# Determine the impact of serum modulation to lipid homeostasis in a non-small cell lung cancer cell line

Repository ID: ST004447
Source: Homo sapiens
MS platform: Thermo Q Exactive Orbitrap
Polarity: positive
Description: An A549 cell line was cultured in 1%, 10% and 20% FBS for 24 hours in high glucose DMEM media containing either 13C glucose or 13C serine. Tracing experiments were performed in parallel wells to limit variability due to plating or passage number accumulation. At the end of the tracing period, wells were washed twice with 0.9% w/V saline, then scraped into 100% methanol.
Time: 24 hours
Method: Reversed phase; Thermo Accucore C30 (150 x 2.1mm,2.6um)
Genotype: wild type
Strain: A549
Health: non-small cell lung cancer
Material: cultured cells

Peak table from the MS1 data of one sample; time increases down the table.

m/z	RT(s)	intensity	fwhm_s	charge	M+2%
622.589	1195	8.4e5	6	-	-
324.310	1195	7.4e5	6	-	-
780.590	1195	6.8e5	7	1	-
618.587	1195	5.3e5	6	1	69
354.339	1195	4.8e5	6	1	-
332.337	1195	4.6e5	6	-	-
620.594	1195	4.6e5	6	-	-
588.557	1195	4.2e5	6	-	-
604.540	1195	3.4e5	6	1	-
352.333	1195	3.3e5	6	-	-
589.553	1195	3.2e5	10	-	-
322.303	1195	3.0e5	6	-	-
603.535	1195	2.8e5	6	-	-
582.607	1195	2.6e5	6	-	-
350.326	1195	2.5e5	9	-	-
595.570	1195	2.0e5	5	-	-
647.613	1195	1.3e5	6	-	-
634.569	1196	1.1e6	7	1	-
592.570	1196	9.7e5	6	1	-
630.555	1196	9.0e5	7	1	-
606.546	1196	8.6e5	6	1	-
590.564	1196	7.5e5	6	1	-
620.522	1196	7.5e5	8	1	29
580.529	1196	6.3e5	6	1	28
636.576	1196	6.1e5	8	1	-
619.579	1196	5.8e5	6	1	-
617.511	1196	5.8e5	6	1	-
313.273	1196	5.1e5	6	-	-
608.553	1196	5.1e5	7	1	-
577.519	1196	4.8e5	6	1	-
596.584	1196	4.6e5	6	-	-
782.653	1196	4.2e5	13	-	-
551.504	1196	4.1e5	7	1	-
358.353	1196	4.0e5	6	-	-
640.589	1196	3.4e5	9	-	-
325.314	1196	3.1e5	6	-	-
799.640	1196	3.0e5	18	-	-
645.593	1196	3.0e5	6	-	-
610.560	1196	2.7e5	7	1	-
647.601	1196	2.6e5	6	-	-
626.543	1196	2.3e5	8	-	-
572.573	1196	2.3e5	5	-	-
323.307	1196	2.2e5	5	-	-
622.601	1196	2.1e5	8	-	-
604.611	1196	1.9e5	9	-	-
668.672	1196	1.8e5	5	-	-
602.604	1196	1.7e5	7	-	-
598.591	1196	1.6e5	4	-	-
1240.127	1196	1.4e5	3	-	-
584.542	1196	1.3e5	4	-	-
320.297	1196	1.2e5	3	-	-
651.615	1197	1.1e6	6	1	-
756.636	1197	9.7e5	10	-	-
586.540	1197	7.1e5	7	-	-
339.289	1197	7.0e5	6	1	-
628.549	1197	6.2e5	11	1	-
646.538	1197	6.2e5	7	1	-
356.346	1197	5.0e5	6	-	-
649.608	1197	4.7e5	6	1	-
647.673	1197	4.6e5	8	-	-
669.675	1197	4.1e5	6	1	64
644.604	1197	4.0e5	9	1	-
665.662	1197	3.9e5	8	1	100
663.655	1197	3.3e5	6	1	-
661.648	1197	3.3e5	7	1	-
698.593	1197	2.7e5	8	-	-
658.578	1197	2.6e5	7	1	109
606.618	1197	2.6e5	6	-	-
648.545	1197	2.3e5	8	-	-
591.496	1197	2.0e5	9	-	-
673.688	1197	2.0e5	5	-	-
650.541	1197	1.5e5	4	-	-
664.598	1197	1.1e5	3	-	-
800.656	1197	7.5e5	15	-	-
646.609	1197	4.6e5	8	-	-
662.511	1197	1.2e5	5	-	-
648.616	1198	3.4e5	10	-	-
662.591	1198	2.2e5	8	-	-
656.572	1198	1.8e5	8	-	-
661.628	1198	1.2e5	3	-	-
663.634	1198	1.2e5	3	-	-
662.571	1198	2.9e5	6	1	-
665.582	1199	1.9e5	5	-	-
666.602	1200	1.4e5	5	-	-
848.652	1200	5.8e5	15	1	-
626.635	1200	5.2e5	6	-	-
608.625	1200	2.9e5	6	-	-
314.268	1200	1.2e5	6	-	-
801.684	1201	4.1e5	9	1	-
591.621	1201	1.6e5	3	-	-
846.292	1201	2.9e5	7	1	59
773.705	1202	1.1e6	10	1	106
805.742	1202	2.3e5	9	-	-
801.728	1202	2.2e5	9	1	109
651.630	1202	1.6e5	5	-	-
807.750	1202	1.5e5	8	-	-
845.700	1202	1.4e5	9	-	-
846.704	1202	1.3e5	3	-	-
777.718	1202	1.1e6	10	1	77
759.659	1202	1.1e6	9	1	-
785.674	1202	1.0e6	13	1	-
771.699	1202	8.2e5	9	1	-
783.666	1202	5.4e5	14	-	-
844.721	1202	5.2e5	10	1	-
781.731	1202	5.2e5	10	1	37
757.652	1202	4.4e5	10	1	-
810.683	1202	3.5e5	5	-	-
755.645	1202	3.0e5	9	-	-
847.795	1202	2.5e5	9	2	-
799.722	1202	2.1e5	8	-	-
843.693	1202	2.1e5	8	-	-
893.626	1202	1.8e5	10	-	-
852.642	1202	1.4e5	11	-	-
846.794	1202	1.4e5	11	-	-
849.806	1202	1.3e5	8	-	-
777.233	1202	1.2e5	36	-	-
832.663	1202	1.1e5	5	-	-
798.718	1202	1.1e5	6	-	-
796.620	1203	5.3e5	13	1	-
841.776	1203	4.4e5	8	1	97
839.679	1203	4.3e5	8	1	65
837.762	1203	3.9e5	9	1	103
847.706	1203	2.2e5	9	1	-
665.596	1203	2.2e5	9	-	-
853.726	1203	1.7e5	8	-	-
849.713	1204	2.5e5	9	1	77
903.654	1204	1.7e5	9	-	-
845.791	1204	3.3e5	8	-	-
797.715	1204	2.2e5	10	-	-
811.687	1204	1.9e5	5	-	-
799.628	1204	1.5e5	12	-	-
371.326	1204	1.4e5	179	-	-
836.164	1204	1.2e5	3	-	-
680.612	1204	1.2e5	3	-	-
686.574	1205	1.1e6	6	1	12
579.581	1205	3.9e5	7	1	-
664.591	1205	3.8e5	6	-	-
702.548	1205	2.2e5	5	1	-
646.581	1205	1.4e5	5	-	-
332.320	1205	1.2e5	4	-	-
367.269	1205	1.1e5	34	-	-
771.607	1205	1.1e5	4	-	-
888.444	1205	1.1e5	6	-	-
506.512	1205	2.1e5	28	-	-
776.608	1205	1.3e5	9	-	-
394.336	1205	1.2e5	3	-	-
771.624	1205	1.2e5	18	-	-
399.250	1205	1.1e5	5	-	-
475.414	1206	2.3e5	8	-	-
826.681	1206	3.2e5	13	-	-
800.617	1206	3.1e5	11	-	-
1338.407	1207	1.3e5	4	1	-
850.250	1207	1.2e5	24	-	-
537.165	1207	1.2e5	152	-	-
646.613	1208	3.3e5	6	1	-
824.674	1208	3.1e5	14	-	-
850.633	1208	2.8e5	8	-	-
854.704	1208	2.2e5	13	-	-
853.700	1208	2.1e5	16	-	-
832.700	1209	6.7e5	13	-	-
859.719	1209	5.4e5	13	1	91
856.710	1209	2.8e5	13	-	-
851.638	1209	2.5e5	13	-	-
875.702	1209	2.2e5	17	-	-
786.638	1209	1.6e5	24	-	-
712.609	1209	1.4e5	38	-	-
840.728	1209	1.3e5	15	-	-
894.629	1209	1.1e5	14	-	-
833.704	1209	1.0e6	14	-	-
845.673	1209	8.8e5	13	1	-
824.652	1209	5.2e5	17	-	-
827.684	1209	3.7e5	13	-	-
863.733	1209	3.7e5	13	1	58
828.688	1209	3.5e5	15	-	-
774.602	1209	3.4e5	8	1	-
855.706	1209	3.1e5	12	-	-
847.750	1209	2.1e5	16	1	100
872.692	1209	1.9e5	19	-	-
806.732	1209	1.7e5	11	-	-
798.705	1209	1.7e5	12	-	-
841.730	1209	1.7e5	11	1	-
1355.349	1209	1.7e5	9	1	-
801.619	1209	1.5e5	10	-	-
851.763	1209	1.5e5	10	-	-
248.059	1209	1.3e5	276	-	-
808.740	1209	1.1e5	12	-	-
847.679	1210	1.1e6	12	1	76
839.700	1210	6.1e5	11	-	-
850.668	1210	5.3e5	14	1	21
857.713	1210	4.5e5	10	1	-
868.678	1210	3.1e5	19	1	50
825.678	1210	2.8e5	16	-	-
843.737	1210	2.4e5	14	1	82
821.735	1210	1.6e5	8	-	-
877.709	1210	1.4e5	18	-	-
796.697	1210	1.3e5	8	-	-
668.595	1210	1.2e5	5	-	-
550.538	1210	1.1e5	12	-	-
835.710	1211	8.9e5	14	1	63
831.698	1211	7.8e5	15	-	-
820.661	1211	6.8e5	15	-	-
830.696	1211	5.1e5	15	-	-
851.693	1211	3.4e5	13	-	-
807.690	1211	2.3e5	10	-	-
873.695	1211	2.3e5	18	1	-
815.761	1211	1.9e5	8	1	98
841.707	1211	1.5e5	11	-	-
1352.348	1211	1.4e5	12	1	-
503.107	1211	1.1e5	13	-	-
897.701	1211	1.1e5	25	-	-
791.594	1211	1.1e5	22	-	-
782.606	1211	3.6e5	6	1	-
839.724	1211	3.0e5	14	-	-
811.705	1211	1.7e5	9	-	-
467.446	1211	1.5e5	11	-	-
494.529	1211	1.1e5	5	-	-
803.721	1212	5.3e5	9	1	71
799.708	1212	4.7e5	10	1	110
790.634	1212	3.0e5	11	1	-
807.735	1212	2.7e5	10	-	-
871.689	1212	2.5e5	19	-	-
809.697	1212	2.1e5	10	-	-
484.472	1212	2.0e5	10	-	-
809.741	1212	2.0e5	9	-	-
1354.350	1212	1.8e5	12	-	-
794.644	1212	1.5e5	14	-	-
797.656	1212	1.3e5	9	-	-
876.707	1212	1.2e5	15	-	-
819.775	1212	1.2e5	8	-	-
821.665	1212	1.0e6	14	1	60
819.658	1212	9.3e5	14	-	-
834.708	1212	5.7e5	15	-	-
791.683	1212	5.6e5	9	1	34
829.693	1212	4.6e5	14	-	-
817.679	1212	2.9e5	7	1	-
797.701	1212	2.9e5	10	-	-
842.246	1212	2.4e5	4	2	-
852.696	1212	2.3e5	12	-	-
805.683	1212	2.0e5	7	1	-
795.649	1212	1.9e5	13	-	-
811.750	1212	1.5e5	11	1	-
808.693	1212	1.4e5	14	-	-
895.691	1212	1.4e5	16	-	-
892.679	1212	1.2e5	8	-	-
838.630	1212	1.1e5	12	-	-
505.509	1213	5.9e5	33	-	-
498.470	1213	1.8e5	170	-	-
840.703	1213	3.3e5	10	-	-
795.694	1213	1.4e5	12	-	-
780.780	1213	1.4e5	8	-	-
726.624	1213	1.3e5	19	-	-
322.175	1213	1.2e5	31	-	-
241.102	1213	1.1e5	26	-	-
841.748	1215	1.1e5	4	-	-
824.616	1215	2.8e5	6	1	-
332.321	1218	1.1e6	6	1	-
652.532	1218	5.5e5	6	1	-
1250.127	1218	2.4e5	4	1	-
820.696	1218	2.4e5	5	-	-
614.576	1218	1.7e5	6	-	-
635.553	1218	1.3e5	5	-	-
630.598	1218	3.6e5	5	-	-
629.581	1218	1.3e5	6	-	-
659.634	1219	2.5e5	5	1	-
489.478	1219	2.1e5	28	-	-
990.744	1219	1.1e5	5	-	-
894.694	1220	1.4e5	18	-	-
821.719	1221	3.3e5	10	-	-
920.312	1221	2.0e5	6	1	75
828.742	1222	2.1e5	9	-	-
826.735	1222	1.7e5	10	-	-
834.763	1222	1.1e5	10	-	-
837.682	1222	4.7e5	9	1	-
740.640	1223	4.1e5	9	1	-
360.323	1223	2.1e5	33	-	-
736.754	1223	2.1e5	9	1	-
878.254	1226	1.7e5	5	2	-
615.580	1227	4.1e5	6	1	-
310.310	1227	1.6e5	8	-	-
638.657	1227	1.2e5	7	-	-
369.352	1228	1.8e5	9	-	-
477.464	1228	1.1e5	26	-	-
827.701	1229	8.8e5	11	-	-
558.489	1229	2.1e5	8	1	-
829.708	1229	1.7e5	9	-	-
811.667	1229	1.9e5	9	-	-
675.603	1229	1.4e5	6	1	66
689.650	1229	1.2e5	5	-	-
706.744	1230	3.2e5	8	-	-
339.289	1231	2.5e5	8	1	-
547.520	1231	1.5e5	18	-	-
601.516	1231	1.2e5	7	-	-
758.606	1232	3.2e5	9	1	-
646.577	1232	2.5e5	6	1	-
651.532	1232	1.4e5	6	-	-
361.274	1232	1.1e5	5	-	-
707.747	1232	1.7e5	6	-	-
620.589	1236	2.1e5	6	-	-
789.622	1236	2.1e5	7	1	-
606.542	1236	1.8e5	9	-	-
372.337	1236	1.5e5	5	-	-
608.642	1236	1.4e5	5	-	-
606.635	1236	1.3e5	4	-	-
602.621	1236	1.2e5	2	-	-
622.595	1236	1.1e5	5	-	-
610.616	1236	1.1e5	5	-	-
615.634	1237	4.3e5	7	1	-
611.620	1237	3.3e5	8	1	-
669.612	1237	3.2e5	6	-	-
616.576	1237	2.7e5	6	-	-
683.659	1237	2.5e5	6	1	96
600.615	1237	2.5e5	6	-	-
592.588	1237	2.4e5	6	-	-
617.641	1237	2.3e5	6	-	-
915.264	1237	2.1e5	5	-	-
625.667	1237	1.6e5	7	-	-
623.660	1237	1.6e5	8	-	-
578.590	1237	1.5e5	8	-	-
627.674	1237	1.5e5	8	-	-
370.331	1237	1.4e5	5	-	-
576.583	1237	1.4e5	5	-	-
862.805	1237	1.2e5	2	-	-
809.712	1237	1.1e5	6	-	-
850.674	1238	1.1e6	5	1	18
784.666	1238	4.9e5	10	1	-
915.765	1238	4.8e5	4	2	-
596.601	1238	4.6e5	7	1	-
598.608	1238	4.5e5	5	1	-
613.627	1238	4.5e5	6	1	-
671.619	1238	4.4e5	6	1	31
601.586	1238	2.7e5	8	1	-
580.596	1238	1.6e5	4	-	-
610.649	1238	1.5e5	5	-	-
860.800	1238	1.5e5	2	-	-
595.597	1238	1.5e5	6	-	-
679.646	1238	1.3e5	5	-	-
621.654	1238	1.3e5	5	-	-
612.655	1238	1.3e5	4	-	-
629.680	1238	1.2e5	5	-	-
807.705	1238	1.1e5	6	-	-
817.738	1238	1.1e5	7	-	-
838.726	1238	7.1e5	5	1	71
810.682	1238	7.0e5	5	1	16
579.535	1238	7.0e5	6	1	-
326.317	1238	6.2e5	6	1	-
848.758	1238	4.6e5	5	1	91
856.694	1238	4.1e5	5	1	43
846.752	1238	4.0e5	5	1	-
584.561	1238	3.7e5	8	1	-
852.771	1238	3.6e5	6	1	67
564.616	1238	3.2e5	5	-	-
842.738	1238	3.2e5	5	1	94
618.582	1238	3.0e5	9	1	-
594.574	1238	2.3e5	8	-	-
681.653	1238	2.1e5	6	1	-
609.613	1238	2.0e5	6	-	-
687.673	1238	2.0e5	7	-	-
322.303	1238	1.5e5	6	-	-
860.708	1238	1.5e5	2	-	-
811.718	1238	1.5e5	11	-	-
583.598	1238	1.3e5	3	-	-
864.812	1238	1.2e5	3	-	-
582.625	1239	9.7e5	5	1	-
641.662	1239	9.4e5	5	1	-
328.324	1239	7.3e5	6	1	-
639.656	1239	7.3e5	5	1	-
572.591	1239	6.1e5	5	1	-
316.284	1239	5.7e5	6	-	-
330.330	1239	5.7e5	6	-	-
576.604	1239	5.4e5	5	1	-
586.638	1239	4.6e5	5	-	-
647.683	1239	4.5e5	5	-	-
568.577	1239	4.5e5	5	1	-
637.650	1239	3.9e5	4	1	-
599.652	1239	3.8e5	6	1	-
566.573	1239	3.8e5	6	1	-
597.645	1239	3.6e5	6	1	-
592.567	1239	3.0e5	8	-	-
604.607	1239	3.0e5	6	-	-
558.545	1239	2.8e5	6	-	-
602.601	1239	2.8e5	6	-	-
606.614	1239	2.6e5	6	-	-
587.611	1239	2.5e5	5	-	-
356.355	1239	2.5e5	5	-	-
560.602	1239	2.4e5	5	1	-
649.689	1239	2.3e5	5	-	-
313.273	1239	2.2e5	7	-	-
593.631	1239	2.2e5	5	-	-
566.623	1239	2.2e5	5	-	-
332.337	1239	2.1e5	6	-	-
585.604	1239	2.1e5	5	-	-
354.348	1239	2.0e5	5	-	-
638.591	1239	1.8e5	6	-	-
558.595	1239	1.8e5	5	-	-
554.581	1239	1.8e5	5	-	-
813.723	1239	1.8e5	11	1	79
556.589	1239	1.7e5	5	-	-
856.785	1239	1.6e5	5	-	-
826.668	1239	1.5e5	26	-	-
608.621	1239	1.4e5	8	-	-
